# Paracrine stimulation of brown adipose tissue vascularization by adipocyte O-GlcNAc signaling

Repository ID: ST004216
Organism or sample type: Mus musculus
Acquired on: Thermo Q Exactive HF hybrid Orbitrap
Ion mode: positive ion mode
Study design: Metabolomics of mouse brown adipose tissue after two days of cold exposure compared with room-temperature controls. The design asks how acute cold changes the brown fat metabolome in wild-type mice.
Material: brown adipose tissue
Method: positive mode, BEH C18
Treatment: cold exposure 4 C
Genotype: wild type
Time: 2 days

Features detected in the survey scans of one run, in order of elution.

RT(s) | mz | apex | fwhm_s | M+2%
119 | 186.9565 | 4.7e5 | 51 | -
120 | 158.9616 | 1.0e6 | 41 | -
121 | 141.9588 | 5.0e6 | 2 | -
122 | 98.9843 | 2.6e6 | 10 | -
126 | 128.9510 | 2.9e6 | 6 | -
126 | 118.0865 | 2.6e6 | 5 | -
127 | 141.9588 | 5.0e6 | 8 | -
127 | 128.9509 | 3.0e6 | 4 | -
127 | 118.0864 | 2.8e6 | 4 | -
127 | 143.9592 | 9.2e5 | 7 | -
128 | 177.9561 | 3.3e5 | 111 | -
129 | 190.9878 | 9.4e5 | 53 | -
130 | 128.9510 | 2.8e6 | 4 | -
130 | 118.0864 | 2.6e6 | 4 | -
130 | 98.9843 | 2.3e6 | 4 | -
132 | 262.1649 | 1.5e6 | 8 | -
136 | 102.1279 | 6.0e5 | 57 | -
139 | 118.0864 | 2.9e6 | 8 | -
139 | 113.9639 | 2.3e6 | 51 | -
139 | 143.9592 | 1.1e6 | 11 | -
139 | 246.5646 | 4.8e5 | 4 | -
139 | 257.0697 | 4.5e5 | 4 | -
140 | 194.1178 | 9.0e5 | 21 | -
140 | 141.9588 | 5.1e6 | 2 | -
140 | 374.1210 | 6.9e5 | 7 | -
141 | 153.0409 | 2.0e6 | 5 | -
141 | 285.0829 | 2.0e6 | 5 | -
143 | 111.0234 | 3.4e5 | 57 | -
143 | 141.9588 | 5.1e6 | 4 | -
145 | 141.9588 | 4.7e6 | 2 | -
146 | 116.9721 | 9.3e5 | 58 | -
146 | 127.0731 | 3.7e5 | 9 | -
149 | 118.0864 | 2.8e6 | 6 | -
149 | 149.9612 | 2.2e6 | 40 | -
149 | 84.9598 | 1.6e6 | 55 | -
149 | 230.1388 | 7.5e5 | 10 | -
150 | 175.1163 | 2.8e6 | 3 | -
150 | 120.0809 | 2.0e6 | 2 | -
150 | 128.1078 | 2.1e6 | 2 | -
150 | 143.9592 | 1.3e6 | 10 | -
150 | 314.0911 | 1.1e6 | 4 | -
151 | 174.1133 | 1.6e6 | 2 | -
151 | 125.9864 | 5.1e5 | 114 | -
152 | 103.0543 | 4.1e6 | 2 | -
152 | 127.1044 | 1.7e6 | 2 | -
152 | 131.0493 | 1.2e6 | 2 | -
153 | 73.0649 | 1.6e6 | 5 | -
153 | 97.9689 | 9.8e5 | 82 | -
153 | 132.9584 | 5.9e5 | 13 | -
154 | 240.1019 | 5.3e5 | 4 | -
154 | 323.0692 | 3.7e5 | 3 | -
155 | 120.0792 | 1.6e6 | 6 | -
155 | 143.9592 | 1.5e6 | 8 | -
155 | 175.1117 | 8.0e5 | 6 | -
155 | 120.0780 | 5.3e5 | 5 | -
156 | 166.0892 | 3.3e6 | 6 | 2
156 | 166.0912 | 2.2e6 | 4 | 3
156 | 120.0823 | 1.5e6 | 2 | -
156 | 167.0841 | 9.4e5 | 2 | -
156 | 287.0762 | 9.0e5 | 3 | -
156 | 175.1202 | 7.9e5 | 7 | -
156 | 120.0838 | 7.4e5 | 2 | -
156 | 166.0769 | 4.4e5 | 5 | -
156 | 120.0776 | 3.5e5 | 5 | -
157 | 140.0795 | 1.1e6 | 7 | -
157 | 188.0684 | 1.1e6 | 7 | -
157 | 267.0975 | 9.6e5 | 3 | -
157 | 116.9720 | 8.0e5 | 3 | -
157 | 114.0728 | 5.0e5 | 7 | -
158 | 127.1044 | 3.2e6 | 5 | 5
158 | 111.0812 | 3.0e6 | 7 | -
158 | 131.0493 | 2.9e6 | 7 | -
158 | 167.0837 | 1.3e6 | 4 | -
158 | 107.0493 | 1.2e6 | 8 | -
158 | 158.0901 | 9.0e5 | 8 | -
158 | 176.1136 | 6.4e5 | 7 | -
158 | 173.1100 | 4.9e5 | 7 | -
158 | 93.0700 | 3.3e5 | 7 | -
158 | 149.0599 | 2.4e6 | 7 | -
158 | 123.0554 | 1.4e6 | 34 | -
158 | 91.0543 | 6.6e5 | 7 | -
158 | 197.0986 | 4.3e5 | 7 | -
159 | 268.1179 | 7.2e5 | 4 | -
160 | 98.9843 | 1.8e6 | 33 | -
160 | 250.0935 | 4.3e5 | 4 | -
160 | 127.0504 | 5.6e5 | 3 | -
162 | 350.1016 | 8.3e5 | 4 | -
163 | 118.0864 | 3.1e6 | 9 | -
163 | 113.9639 | 2.0e6 | 30 | -
165 | 159.9694 | 1.7e6 | 34 | -
165 | 128.9509 | 1.7e6 | 32 | -
165 | 143.9592 | 1.4e6 | 8 | -
165 | 499.1170 | 4.9e5 | 3 | -
165 | 307.0793 | 3.7e5 | 3 | -
166 | 219.1341 | 7.2e5 | 7 | -
166 | 194.0485 | 4.4e5 | 5 | -
167 | 299.0819 | 1.3e6 | 2 | -
167 | 141.9588 | 5.1e6 | 4 | -
167 | 143.9592 | 1.3e6 | 3 | -
167 | 189.1236 | 9.1e5 | 6 | -
168 | 232.1544 | 8.2e5 | 5 | -
169 | 328.1390 | 1.2e6 | 7 | -
169 | 337.1691 | 5.0e5 | 7 | -
170 | 376.1015 | 4.7e5 | 3 | -
170 | 149.9612 | 2.6e6 | 18 | -
171 | 116.9721 | 1.1e6 | 25 | -
171 | 318.1910 | 8.4e5 | 7 | -
171 | 141.9588 | 5.0e6 | 4 | -
171 | 118.0864 | 3.0e6 | 6 | -
173 | 141.9587 | 5.0e6 | 2 | -
173 | 394.1278 | 3.9e5 | 4 | -
174 | 223.1079 | 6.7e5 | 8 | -
174 | 236.0952 | 4.6e5 | 6 | -
174 | 101.0599 | 3.9e5 | 7 | -
176 | 203.1393 | 5.9e5 | 5 | -
176 | 115.0391 | 1.8e6 | 4 | -
176 | 155.0316 | 7.5e5 | 4 | -
176 | 115.0755 | 4.1e5 | 6 | -
177 | 141.9588 | 5.0e6 | 5 | -
178 | 189.1236 | 1.5e6 | 6 | -
179 | 141.9588 | 5.1e6 | 2 | -
179 | 233.1497 | 4.6e5 | 5 | -
179 | 552.1442 | 3.3e5 | 4 | -
180 | 84.9598 | 2.1e6 | 24 | -
182 | 242.1000 | 5.1e6 | 4 | -
182 | 143.9592 | 1.5e6 | 14 | -
182 | 319.0348 | 9.7e5 | 4 | -
182 | 202.1077 | 7.3e5 | 4 | -
182 | 305.0556 | 5.7e5 | 4 | -
182 | 300.0842 | 5.4e5 | 8 | -
182 | 461.2110 | 4.8e5 | 3 | -
182 | 320.0427 | 3.7e5 | 4 | -
182 | 258.0738 | 3.2e5 | 3 | -
182 | 260.1493 | 3.2e5 | 5 | -
184 | 218.1390 | 1.1e6 | 5 | -
184 | 128.9509 | 1.4e6 | 73 | -
184 | 125.9864 | 3.5e5 | 2 | -
184 | 217.1049 | 3.4e5 | 7 | -
185 | 149.9612 | 2.7e6 | 16 | -
185 | 84.9598 | 2.1e6 | 4 | -
185 | 143.9592 | 1.5e6 | 4 | -
185 | 161.9698 | 9.0e5 | 30 | -
186 | 247.1289 | 1.1e6 | 3 | -
187 | 127.0391 | 3.4e5 | 5 | -
187 | 116.9721 | 1.2e6 | 10 | -
187 | 222.1126 | 4.3e5 | 6 | -
188 | 118.0865 | 3.0e6 | 2 | -
188 | 167.9718 | 3.8e5 | 132 | -
189 | 276.1805 | 5.9e5 | 6 | -
190 | 113.9639 | 1.8e6 | 6 | -
190 | 98.9843 | 1.4e6 | 5 | -
190 | 252.0728 | 8.9e5 | 3 | -
191 | 159.9694 | 1.6e6 | 3 | -
191 | 90.9478 | 5.3e5 | 36 | -
192 | 143.9592 | 1.9e6 | 5 | -
192 | 229.1547 | 1.1e6 | 9 | -
192 | 140.9619 | 6.0e5 | 78 | -
192 | 125.9864 | 4.0e5 | 8 | -
193 | 132.9584 | 1.6e6 | 29 | -
193 | 218.1388 | 1.6e6 | 3 | -
193 | 418.6946 | 6.6e5 | 5 | -
193 | 133.9662 | 5.1e5 | 37 | -
193 | 253.1182 | 3.3e5 | 6 | -
193 | 150.0853 | 1.7e6 | 2 | 7
193 | 165.1072 | 1.1e6 | 2 | -
193 | 73.0649 | 9.9e5 | 11 | -
193 | 136.1060 | 6.7e5 | 2 | -
194 | 137.1123 | 7.9e5 | 4 | -
194 | 372.1812 | 7.2e5 | 3 | -
194 | 190.0834 | 6.5e5 | 2 | -
194 | 134.0901 | 5.8e5 | 3 | -
194 | 173.0789 | 4.8e5 | 3 | -
194 | 149.1123 | 4.1e5 | 3 | -
194 | 147.0981 | 3.3e5 | 3 | -
194 | 263.0399 | 3.3e5 | 4 | -
194 | 164.1232 | 3.1e6 | 3 | -
194 | 419.2497 | 2.8e6 | 3 | -
194 | 150.0853 | 2.3e6 | 2 | 6
194 | 131.9506 | 2.0e6 | 165 | -
194 | 135.0966 | 2.0e6 | 4 | -
194 | 163.1169 | 1.6e6 | 3 | 19
194 | 151.0915 | 1.2e6 | 3 | -
194 | 148.1060 | 1.2e6 | 3 | -
194 | 122.0903 | 1.1e6 | 3 | -
194 | 136.1060 | 8.2e5 | 2 | -
194 | 232.1105 | 7.7e5 | 4 | -
194 | 226.1234 | 6.9e5 | 3 | -
194 | 194.1028 | 6.9e5 | 3 | -
194 | 260.1492 | 6.1e5 | 3 | -
194 | 179.1229 | 5.9e5 | 3 | -
194 | 123.0966 | 5.6e5 | 4 | -
194 | 149.0790 | 5.6e5 | 3 | -
194 | 194.1001 | 5.5e5 | 3 | -
194 | 174.0853 | 3.8e5 | 3 | -
194 | 162.1075 | 3.6e5 | 3 | -
194 | 418.2435 | 3.4e5 | 2 | -
194 | 147.0997 | 3.3e5 | 3 | -
194 | 164.9773 | 3.2e5 | 194 | -
195 | 143.9592 | 2.2e6 | 6 | -
195 | 116.9861 | 1.2e6 | 57 | -
